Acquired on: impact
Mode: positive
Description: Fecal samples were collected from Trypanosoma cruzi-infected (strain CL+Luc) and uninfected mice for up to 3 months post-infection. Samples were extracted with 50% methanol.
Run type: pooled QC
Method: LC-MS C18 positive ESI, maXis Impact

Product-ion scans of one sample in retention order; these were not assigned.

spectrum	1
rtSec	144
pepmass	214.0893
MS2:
214.089; 999
186.060; 539
142.988; 330
133.984; 193
212.075; 165
84.963; 147
202.053; 140
184.040; 64
174.985; 55
130.070; 51
172.967; 49
158.062; 47
169.937; 42
187.061; 42
203.944; 42
130.935; 40
124.977; 39
115.971; 39

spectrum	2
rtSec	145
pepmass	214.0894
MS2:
214.089; 999
186.058; 631
84.964; 270
142.988; 220
212.074; 163
202.056; 140
133.984; 135
158.064; 100
184.042; 93
130.069; 85
170.967; 78
174.986; 77
184.079; 45
156.048; 44
187.060; 44
152.957; 43
98.980; 41
102.974; 40

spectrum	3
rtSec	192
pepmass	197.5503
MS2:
174.988; 999
176.985; 444
156.978; 293
158.974; 169
194.994; 156
138.967; 153
92.054; 119
108.048; 110
171.988; 107
190.000; 86
175.984; 83
180.048; 59
125.007; 51
106.995; 43
140.965; 41
114.976; 39
156.015; 38
97.939; 37

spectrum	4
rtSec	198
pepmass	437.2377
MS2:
437.238; 999
378.868; 159
246.033; 87
368.884; 72
228.022; 44
396.880; 42
350.882; 42
270.027; 22
327.885; 21
360.865; 21
174.045; 20
200.025; 19

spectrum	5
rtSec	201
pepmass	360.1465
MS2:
296.096; 999
360.147; 463
338.914; 174
198.095; 155
238.090; 134
297.097; 100
262.918; 94
268.063; 89
320.909; 78
199.108; 77
236.069; 62
297.903; 58
292.906; 55

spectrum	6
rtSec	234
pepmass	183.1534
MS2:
72.086; 999
174.988; 382
176.985; 337
156.980; 156
116.978; 129
131.978; 106
97.972; 104
113.967; 79
158.975; 74
140.963; 71
175.986; 65
142.990; 57
138.969; 56
158.995; 56
170.968; 55

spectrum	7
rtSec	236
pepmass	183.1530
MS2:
72.086; 999
176.985; 238
174.989; 224
97.973; 110
156.977; 106
142.988; 103
116.976; 71
158.975; 68
138.969; 54
113.967; 54
133.982; 53
73.089; 52
118.948; 37

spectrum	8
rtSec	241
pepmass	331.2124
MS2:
331.212; 999
329.199; 185
260.925; 69
269.922; 51
291.910; 42
252.918; 40
248.943; 39

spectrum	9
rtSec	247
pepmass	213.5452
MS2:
212.039; 999
108.049; 824
92.054; 635
170.057; 406
84.963; 380
198.021; 318
172.090; 235
156.014; 233
194.024; 224
110.065; 203
140.022; 187
180.010; 175
133.983; 173
193.951; 152
131.064; 140
56.972; 126
174.993; 125
70.988; 123

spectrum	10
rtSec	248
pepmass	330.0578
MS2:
156.081; 999
108.049; 515
156.014; 432
311.084; 344
92.054; 235
230.048; 213
245.106; 210
173.064; 147
218.027; 137
250.010; 128
248.060; 113
306.073; 111
140.020; 106
157.083; 104
230.946; 102
170.064; 101
269.928; 98
288.055; 95

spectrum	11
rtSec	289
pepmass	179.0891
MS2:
179.085; 999
174.990; 721
177.074; 500
152.067; 417
176.983; 217
169.068; 213

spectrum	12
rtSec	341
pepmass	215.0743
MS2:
184.116; 999
212.111; 639
193.948; 126
121.020; 114
213.113; 90
98.980; 82
156.086; 78
185.119; 61
158.930; 59
103.011; 58
84.964; 54
190.055; 51
154.074; 51
162.098; 49
166.934; 46
56.973; 45

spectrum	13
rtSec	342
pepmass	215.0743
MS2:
184.116; 999
212.111; 961
213.115; 102
103.011; 97
121.023; 87
185.118; 83
156.085; 38
196.116; 37
139.031; 35
193.949; 32
56.971; 31
168.086; 29
85.000; 22
154.068; 22
98.981; 20
162.094; 19
128.066; 17
167.075; 17

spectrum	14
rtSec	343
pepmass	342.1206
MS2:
268.101; 999
334.099; 287
328.106; 187
269.102; 176
316.091; 172
342.122; 154
314.089; 129
212.110; 99
286.112; 86
298.078; 70
319.100; 64
305.084; 47
335.102; 47
184.116; 46
333.119; 33
280.069; 33
213.116; 27
268.053; 26

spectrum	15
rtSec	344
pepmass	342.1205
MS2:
268.099; 999
334.098; 340
316.088; 236
269.103; 192
328.107; 166
314.087; 145
212.111; 121
286.110; 108
342.118; 101
298.077; 98
184.116; 63
335.103; 53
319.103; 48
333.116; 47
317.091; 44
305.085; 34
213.115; 29
280.066; 28

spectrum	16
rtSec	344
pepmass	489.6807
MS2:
342.121; 999
328.105; 494
333.117; 396
268.100; 322
314.090; 236
319.101; 140
343.124; 117
334.102; 87
388.109; 81
489.681; 79
269.103; 55
316.088; 54
329.108; 54
305.086; 45
286.111; 26
315.092; 25
344.118; 24
360.077; 24

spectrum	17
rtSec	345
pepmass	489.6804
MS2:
342.120; 999
328.105; 474
333.116; 372
268.100; 325
314.090; 228
319.100; 132
343.124; 108
334.102; 84
388.109; 83
489.680; 74
269.104; 59
316.088; 53
329.107; 49
305.085; 46
286.111; 24
360.078; 23
378.090; 21
315.092; 21

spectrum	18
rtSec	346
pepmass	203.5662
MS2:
184.115; 999
156.084; 70
185.122; 65
103.013; 52
182.101; 43
196.115; 39
139.030; 37
85.001; 30
155.073; 25
167.076; 22
121.017; 20
178.981; 20
141.061; 19

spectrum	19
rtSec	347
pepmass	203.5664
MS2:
184.116; 999
185.120; 128
196.117; 86
103.010; 81
56.971; 67
121.024; 54
156.086; 50
154.070; 30

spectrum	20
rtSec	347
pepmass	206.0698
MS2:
184.116; 999
185.120; 114
196.116; 91
103.012; 73
84.966; 47
156.084; 43
121.020; 42
85.001; 39
56.972; 33
143.078; 19
139.032; 18
128.065; 17
190.053; 16
182.097; 15
155.070; 15
183.107; 15
153.060; 14
120.959; 14

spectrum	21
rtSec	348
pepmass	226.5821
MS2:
212.110; 999
184.116; 686
103.011; 220
184.971; 141
185.118; 119
213.114; 118
56.971; 98
116.978; 89
174.991; 83
131.977; 81
121.021; 65
118.970; 58
113.970; 56
193.949; 51
196.118; 50
195.066; 40

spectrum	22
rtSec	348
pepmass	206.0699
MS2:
184.116; 999
185.120; 131
103.012; 76
121.020; 59
196.116; 46
85.000; 30
174.988; 29
156.087; 28
169.091; 21
156.979; 20
56.972; 20
84.965; 20
168.084; 20
146.066; 17
139.032; 15
129.076; 14
186.124; 14
182.098; 13

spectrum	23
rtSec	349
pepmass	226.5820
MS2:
212.110; 999
184.115; 776
185.117; 151
184.973; 107
116.978; 97
174.989; 96
213.115; 80
113.968; 59
200.946; 58
193.948; 56

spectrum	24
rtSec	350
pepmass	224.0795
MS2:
184.115; 999
212.112; 783
176.983; 545
194.995; 172
121.021; 132
156.087; 127
140.963; 123
158.975; 107
196.115; 104

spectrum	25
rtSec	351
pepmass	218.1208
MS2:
212.110; 999
184.116; 873
218.121; 215
162.096; 178
213.113; 171
185.118; 161
103.012; 138
121.020; 108
156.085; 69
196.115; 62
139.030; 58
85.001; 55
188.110; 54
190.124; 49
190.092; 43
168.083; 32
190.049; 32
189.116; 31

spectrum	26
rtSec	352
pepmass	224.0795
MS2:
212.111; 999
176.983; 871
184.116; 725
174.987; 554
184.974; 456
185.118; 418
194.993; 312
210.922; 250
116.977; 244
84.963; 242
200.002; 225

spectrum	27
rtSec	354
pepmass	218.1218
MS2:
212.111; 999
184.116; 725
218.121; 337
121.021; 185
185.120; 171
213.114; 149
162.095; 132
103.011; 95
139.033; 85
196.118; 78
156.085; 70
190.055; 54
188.074; 51
116.991; 48
200.947; 40
190.122; 39
56.971; 38
128.068; 38

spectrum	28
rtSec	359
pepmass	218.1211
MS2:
212.109; 999
184.116; 934
218.120; 275
213.113; 229
185.120; 198
85.001; 120
212.070; 107
158.019; 103
214.118; 100
98.980; 81

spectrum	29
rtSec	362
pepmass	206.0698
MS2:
184.116; 999
84.964; 714
184.974; 179

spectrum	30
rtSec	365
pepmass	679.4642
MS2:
679.461; 999

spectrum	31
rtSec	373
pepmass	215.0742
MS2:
212.110; 999
184.116; 819
193.949; 342
84.964; 316
213.114; 283
56.971; 198
156.085; 193
116.990; 155
191.943; 142
212.922; 142
158.928; 133

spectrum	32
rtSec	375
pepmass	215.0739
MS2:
212.110; 999
184.115; 811
84.964; 255
202.957; 224
193.952; 206
110.979; 183
103.011; 175
175.944; 165

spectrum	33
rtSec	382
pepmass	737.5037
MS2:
737.504; 999
737.337; 25

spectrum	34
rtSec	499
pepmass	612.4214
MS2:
612.416; 999
612.919; 775
612.349; 47

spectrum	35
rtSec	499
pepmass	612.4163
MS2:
612.415; 999
175.141; 69

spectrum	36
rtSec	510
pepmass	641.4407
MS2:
641.434; 999
117.096; 80
460.804; 53
332.100; 52
389.251; 51

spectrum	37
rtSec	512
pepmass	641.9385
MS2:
641.936; 999
640.396; 51
233.179; 50

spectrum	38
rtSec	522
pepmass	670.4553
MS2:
670.459; 999
117.096; 119
99.083; 42

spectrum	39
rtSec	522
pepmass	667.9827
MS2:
117.094; 999
175.140; 583

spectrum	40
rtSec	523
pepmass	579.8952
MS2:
87.050; 999
559.367; 956

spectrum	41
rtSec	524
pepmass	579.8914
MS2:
87.049; 999
559.867; 257
417.246; 149

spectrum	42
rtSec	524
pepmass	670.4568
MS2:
670.459; 999
117.095; 102
175.136; 54
447.293; 33
313.199; 33
389.254; 32

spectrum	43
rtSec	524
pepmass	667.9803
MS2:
117.095; 999
175.137; 461
389.251; 380

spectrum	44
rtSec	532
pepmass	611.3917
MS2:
611.392; 999
87.048; 277
588.385; 69

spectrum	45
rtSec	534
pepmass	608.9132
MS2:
87.049; 999
588.387; 328
588.886; 234
88.052; 123

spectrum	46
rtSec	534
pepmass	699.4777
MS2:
699.481; 999
186.128; 55
117.095; 39
679.466; 35

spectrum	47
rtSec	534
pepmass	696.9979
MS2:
117.094; 999

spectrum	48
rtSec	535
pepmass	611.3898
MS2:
611.388; 999
87.048; 147
588.384; 120
588.882; 68
417.249; 43
341.200; 34
203.135; 33

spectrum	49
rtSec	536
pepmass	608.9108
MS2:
87.048; 999
588.387; 670
588.890; 549
203.132; 350
117.097; 306

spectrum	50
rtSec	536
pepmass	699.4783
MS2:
699.478; 999
175.137; 93
117.095; 58
389.258; 30

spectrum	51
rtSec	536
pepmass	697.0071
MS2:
117.096; 999
175.136; 799
233.179; 519
389.256; 457

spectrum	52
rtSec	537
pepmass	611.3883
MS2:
611.389; 999
87.049; 165
588.887; 64
588.387; 63
591.372; 36
354.079; 35

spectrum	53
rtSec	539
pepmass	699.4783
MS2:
699.477; 999
117.096; 97
175.136; 73

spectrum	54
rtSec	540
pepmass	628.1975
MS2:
355.074; 999
299.065; 656
223.068; 575
285.014; 398
356.074; 241
371.106; 220
359.031; 217
357.072; 217
225.048; 212
300.065; 193
281.054; 150
429.096; 148
361.034; 110
224.067; 108
167.060; 89
286.011; 80
445.123; 79
149.051; 73

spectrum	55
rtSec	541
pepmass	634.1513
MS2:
634.153; 999
358.067; 182
357.071; 141
631.400; 124
301.063; 60

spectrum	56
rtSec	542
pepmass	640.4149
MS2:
640.411; 999
87.048; 132
617.413; 63
617.903; 60
115.079; 38
637.155; 37

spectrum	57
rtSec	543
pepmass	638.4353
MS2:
87.048; 999
635.150; 386
617.409; 310
636.148; 261
460.818; 159

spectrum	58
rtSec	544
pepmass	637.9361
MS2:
87.049; 999
635.148; 828
636.141; 346
203.129; 241
617.402; 221
341.194; 150
145.087; 129
475.294; 127

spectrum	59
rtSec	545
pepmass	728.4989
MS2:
728.501; 999
117.091; 72
175.137; 58
233.180; 45
402.267; 34

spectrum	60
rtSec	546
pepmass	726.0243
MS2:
175.137; 999
117.095; 743
233.179; 465
186.129; 410
